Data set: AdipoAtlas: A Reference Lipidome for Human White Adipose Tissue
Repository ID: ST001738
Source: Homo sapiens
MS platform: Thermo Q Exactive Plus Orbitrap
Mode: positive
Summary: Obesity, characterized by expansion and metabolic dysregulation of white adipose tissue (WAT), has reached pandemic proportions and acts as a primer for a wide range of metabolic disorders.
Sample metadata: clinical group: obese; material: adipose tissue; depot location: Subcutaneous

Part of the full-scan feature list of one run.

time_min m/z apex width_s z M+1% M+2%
0.02 109.029 1.3e6 2 - - -
0.02 109.101 1.0e6 2 - - -
0.02 119.086 9.9e5 2 - - -
0.02 121.065 6.8e5 2 - - -
0.03 214.070 1.4e6 3 - - -
0.05 113.060 1.3e6 3 - - -
0.05 111.044 1.0e6 3 - - -
0.06 123.079 1.8e6 4 - - -
0.06 129.091 1.4e6 4 - - -
0.06 113.024 8.6e5 4 - - -
0.06 101.024 8.6e5 4 - - -
0.06 111.081 7.4e5 4 - - -
0.06 124.087 6.4e5 3 - - -
0.06 100.076 1.8e6 5 - - -
0.07 115.076 6.7e5 3 - - -
0.08 126.024 1.1e6 3 - - -
0.10 214.095 1.3e6 9 - - -
0.11 214.070 1.6e6 23 - - -
0.12 126.023 1.3e6 4 - - -
0.13 100.076 2.3e6 8 - - -
0.13 119.086 1.2e6 13 - - -
0.13 101.024 1.0e6 7 - - -
0.13 101.060 5.8e5 26 - - -
0.14 123.079 2.5e6 4 - - -
0.14 124.087 2.1e6 4 - - -
0.14 170.027 1.7e6 7 1 8 3
0.14 129.091 1.5e6 23 - - -
0.14 109.029 1.4e6 9 - - -
0.14 109.102 1.4e6 10 1 9 -
0.14 113.060 1.3e6 4 - - -
0.14 111.081 1.1e6 6 - - -
0.14 115.076 9.9e5 7 - - -
0.14 113.024 9.2e5 22 - - -
0.14 127.039 9.1e5 7 - - -
0.14 123.117 8.9e5 10 - - -
0.14 127.075 8.5e5 13 - - -
0.14 208.043 8.0e5 8 - - -
0.14 125.060 7.1e5 10 - - -
0.14 155.070 7.1e5 22 - - -
0.14 125.023 6.9e5 12 - - -
0.14 129.055 6.5e5 13 - - -
0.14 115.112 6.5e5 12 - - -
0.15 101.097 1.3e6 10 - - -
0.16 214.084 2.3e6 6 - - -
0.16 214.085 1.8e6 4 - - -
0.25 100.076 1.6e6 3 - - -
0.25 160.023 1.4e6 6 - - -
0.25 109.029 9.1e5 5 - - -
0.25 111.044 6.7e5 9 - - -
0.29 214.095 1.2e6 11 - - -
0.29 119.086 1.1e6 5 - - -
0.30 113.060 9.6e5 4 - - -
0.30 109.102 7.5e5 4 - - -
0.31 109.029 8.4e5 3 - - -
0.31 115.039 6.7e5 9 - - -
0.34 128.020 5.7e5 29 - - -
0.35 225.043 4.1e6 21 - - -
0.35 160.023 2.0e6 6 - - -
0.35 101.097 1.2e6 6 - - -
0.35 113.060 1.0e6 3 - - -
0.35 101.024 1.0e6 18 - - -
0.35 115.076 6.9e5 2 1 11 -
0.35 111.081 6.6e5 3 - - -
0.35 298.082 5.9e5 18 1 13 8
0.36 214.095 1.3e6 6 1 9 -
0.37 126.023 1.4e6 11 - - -
0.38 109.102 1.0e6 4 - - -
0.38 111.081 7.6e5 2 - - -
0.38 226.042 7.0e5 28 - - -
0.39 225.043 4.4e6 6 1 6 -
0.39 297.082 3.2e6 18 1 8 -
0.39 159.030 2.9e6 10 - - -
0.39 215.089 1.9e6 15 - - -
0.39 170.027 1.8e6 5 - - -
0.39 109.029 1.3e6 5 - - -
0.39 119.086 1.2e6 5 - - -
0.39 125.096 1.0e6 12 - - -
0.39 111.044 8.7e5 9 - - -
0.39 115.039 8.5e5 8 - - -
0.39 208.043 7.8e5 10 1 12 -
0.39 127.039 7.6e5 9 - - -
0.39 121.065 7.3e5 27 - - -
0.39 115.076 7.2e5 5 - - -
0.39 127.076 6.9e5 12 - - -
0.39 142.996 6.7e5 10 - - -
0.40 100.076 2.3e6 2 - - -
0.40 215.087 1.1e6 11 - - -
0.40 114.074 5.8e5 28 - - -
0.41 124.087 4.0e6 2 1 6 -
0.43 100.076 2.1e6 3 - - -
0.44 214.097 1.0e6 4 - - -
0.44 139.075 6.5e5 4 - - -
0.45 109.102 7.6e5 3 - - -
0.46 123.079 5.1e6 2 - - -
0.46 113.024 7.1e5 3 - - -
0.47 170.027 1.9e6 4 1 8 -
0.47 214.070 1.6e6 3 - - -
0.47 101.097 1.1e6 3 - - -
0.47 125.096 8.8e5 4 - - -
0.47 115.076 7.2e5 4 - - -
0.49 214.084 2.1e6 5 - - -
0.49 214.085 1.6e6 5 - - -
0.50 144.102 4.0e6 2 - - -
0.50 103.956 3.7e6 5 - - -
0.50 154.086 1.5e6 3 - - -
0.50 142.086 1.5e6 2 - - -
0.50 105.954 1.4e6 6 - - -
0.50 170.092 1.3e6 3 - - -
0.50 192.138 1.1e6 3 - - -
0.50 222.135 1.1e6 3 - - -
0.50 126.091 6.1e6 2 - - -
0.50 109.076 6.1e6 2 - - -
0.50 277.202 5.7e6 2 - - -
0.50 115.087 5.7e6 3 - - -
0.50 227.175 5.4e6 3 - - -
0.50 158.118 5.0e6 2 - - -
0.50 212.176 5.0e6 3 - - -
0.50 319.213 4.9e6 3 - - -
0.50 151.098 4.8e6 2 - - -
0.50 293.197 4.6e6 2 - - -
0.50 276.182 4.6e6 2 - - -
0.50 290.197 4.6e6 2 - - -
0.50 289.202 4.5e6 2 - - -
0.50 252.207 4.5e6 2 - - -
0.50 218.140 4.5e6 2 - - -
0.50 157.097 4.4e6 2 - - -
0.50 125.071 4.3e6 3 - - -
0.50 170.118 4.0e6 2 - - -
0.50 140.107 3.9e6 2 - - -
0.50 291.181 3.9e6 2 - - -
0.50 189.113 3.8e6 3 - - -
0.50 132.102 3.8e6 2 - - -
0.50 303.218 3.7e6 2 - - -
0.50 232.156 3.7e6 2 - - -
0.50 304.213 3.7e6 2 - - -
0.50 288.182 3.7e6 2 - - -
0.50 266.223 3.5e6 2 - - -
0.50 321.228 3.5e6 2 - - -
0.50 140.082 3.5e6 3 - - -
0.50 294.218 3.5e6 2 - - -
0.50 274.166 3.4e6 2 - - -
0.50 246.171 3.4e6 2 - - -
0.50 251.150 3.4e6 2 - - -
0.50 101.071 3.4e6 3 - - -
0.50 118.086 3.3e6 2 - - -
0.50 264.182 3.3e6 2 - - -
0.50 175.098 3.3e6 2 - - -
0.50 142.097 3.2e6 2 - - -
0.50 234.196 3.2e6 2 - - -
0.50 199.181 3.2e6 2 - - -
0.50 110.072 3.2e6 3 - - -
0.50 248.151 3.1e6 2 - - -
0.50 279.218 3.1e6 2 - - -
0.50 277.166 3.1e6 2 - - -
0.50 333.228 3.0e6 2 - - -
0.50 295.213 3.0e6 2 - - -
0.50 253.166 2.9e6 2 - - -
0.50 184.133 2.8e6 3 - - -
0.50 124.112 2.8e6 2 - - -
0.50 309.228 2.7e6 2 - - -
0.50 260.151 2.7e6 2 - - -
0.50 204.124 2.7e6 2 - - -
0.50 278.223 2.7e6 2 - - -
0.50 234.171 2.7e6 2 - - -
0.50 206.140 2.7e6 2 - - -
0.50 130.086 2.7e6 2 - - -
0.50 292.213 2.7e6 2 - - -
0.50 334.224 2.6e6 2 - - -
0.50 305.234 2.6e6 2 - - -
0.50 301.202 2.5e6 2 - - -
0.50 286.166 2.4e6 2 - - -
0.50 212.165 2.4e6 2 - - -
0.50 306.192 2.4e6 2 - - -
0.50 108.081 2.4e6 3 - - -
0.50 330.229 2.4e6 2 - - -
0.50 138.091 2.3e6 2 - - -
0.50 260.187 2.3e6 2 - - -
0.50 244.156 2.3e6 3 - - -
0.50 318.229 2.3e6 2 - - -
0.50 280.238 2.2e6 2 - - -
0.50 160.133 2.2e6 2 - - -
0.50 156.102 2.2e6 2 - - -
0.50 320.208 2.2e6 2 - - -
0.50 216.124 2.2e6 2 - - -
0.50 314.197 2.1e6 2 - - -
0.50 248.187 2.1e6 2 - - -
0.50 168.102 2.1e6 3 - - -
0.50 318.192 2.1e6 2 - - -
0.50 347.244 2.1e6 2 - - -
0.50 234.135 2.0e6 2 - - -
0.50 258.171 2.0e6 2 - - -
0.50 196.170 2.0e6 2 - - -
0.50 239.150 2.0e6 2 - - -
0.50 301.177 2.0e6 2 - - -
0.50 161.082 1.9e6 3 - - -
0.50 332.208 1.9e6 2 - - -
0.50 157.170 1.9e6 2 - - -
0.50 228.196 1.9e6 2 - - -
0.50 128.082 1.8e6 3 - - -
0.50 182.154 1.8e6 2 - - -
